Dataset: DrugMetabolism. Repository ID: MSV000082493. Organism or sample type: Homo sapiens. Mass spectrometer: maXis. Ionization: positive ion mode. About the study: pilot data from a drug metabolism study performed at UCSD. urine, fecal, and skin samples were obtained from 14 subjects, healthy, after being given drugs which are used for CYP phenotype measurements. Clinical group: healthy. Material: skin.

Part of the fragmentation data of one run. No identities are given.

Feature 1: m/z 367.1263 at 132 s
strong (>30%): 321.116 365.136
medium (5-30%): 322.121
weak (<5%): 133.099 207.057 217.034 243.100 261.061 272.065 277.093 278.116 311.174 333.051 347.146 349.174 365.092

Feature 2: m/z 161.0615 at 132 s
strong (>30%): 161.061
medium (5-30%): 139.047 147.050
weak (<5%): 91.052 97.959 126.031 138.040 155.002

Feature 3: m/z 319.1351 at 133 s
strong (>30%): 319.136
medium (5-30%): 317.123
weak (<5%): 81.059 99.037 115.069 150.064 151.060 152.112 153.089 162.060 211.094 223.091 244.086 261.129 281.173 283.024 301.189 312.153

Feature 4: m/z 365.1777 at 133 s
strong (>30%): 347.165 365.178
medium (5-30%): 324.203
weak (<5%): 105.066 143.027 182.048 183.049 222.999 233.058 258.070 258.098 259.238 269.020 303.141 317.153 347.291 348.167 363.349

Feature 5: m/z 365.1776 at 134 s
strong (>30%): 347.166 365.179
medium (5-30%): 185.075
weak (<5%): 85.034 105.027 125.107 126.089 170.049 182.056 211.091 243.096 275.106 281.153 285.138 323.132 324.197 324.221 363.162

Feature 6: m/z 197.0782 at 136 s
strong (>30%): 151.035 197.079
medium (5-30%): 125.054 152.036 179.069
weak (<5%): 85.060 91.031 94.070 105.027 131.970 139.085 149.052 151.097 160.054 161.059 181.079 184.066 193.099

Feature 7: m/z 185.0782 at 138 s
strong (>30%): 153.051 185.078
medium (5-30%): 123.074 125.055 151.070 154.060 155.064 169.082 170.054
weak (<5%): 81.064 123.109 126.059 132.042 138.020 139.036 146.952 149.084 167.094

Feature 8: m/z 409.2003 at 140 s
strong (>30%): 197.110 233.078 268.078 313.061 391.192 407.187
medium (5-30%): 143.074 183.060 183.096 209.034 223.130 252.028 257.043 262.057 283.079 329.080 354.171 407.146

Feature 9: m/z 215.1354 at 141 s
strong (>30%): 155.104 215.133
medium (5-30%): 85.097 103.034 111.075 133.096 143.046 151.030 153.015 164.991 167.067 170.087 183.027 186.103 193.034 196.165 197.111 198.148

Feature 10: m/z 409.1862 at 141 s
strong (>30%): 409.192
medium (5-30%): 391.193 407.133 407.197
weak (<5%): 97.067 139.030 148.058 155.059 159.077 162.062 185.111 233.092 240.982 375.142 392.205 402.481 406.686 407.159

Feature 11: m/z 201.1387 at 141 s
strong (>30%): 201.137
medium (5-30%): 142.119 158.959 180.071 183.143 188.961
weak (<5%): 81.064 97.057 145.049 156.066 159.935 165.121 167.122 175.076 176.961 178.977

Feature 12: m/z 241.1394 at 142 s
strong (>30%): 241.137
medium (5-30%): 99.036 105.027 126.050 127.094 132.098 143.104 175.112 184.055 195.062 195.140 197.130 207.139 216.071 223.104 226.109 227.085 228.064
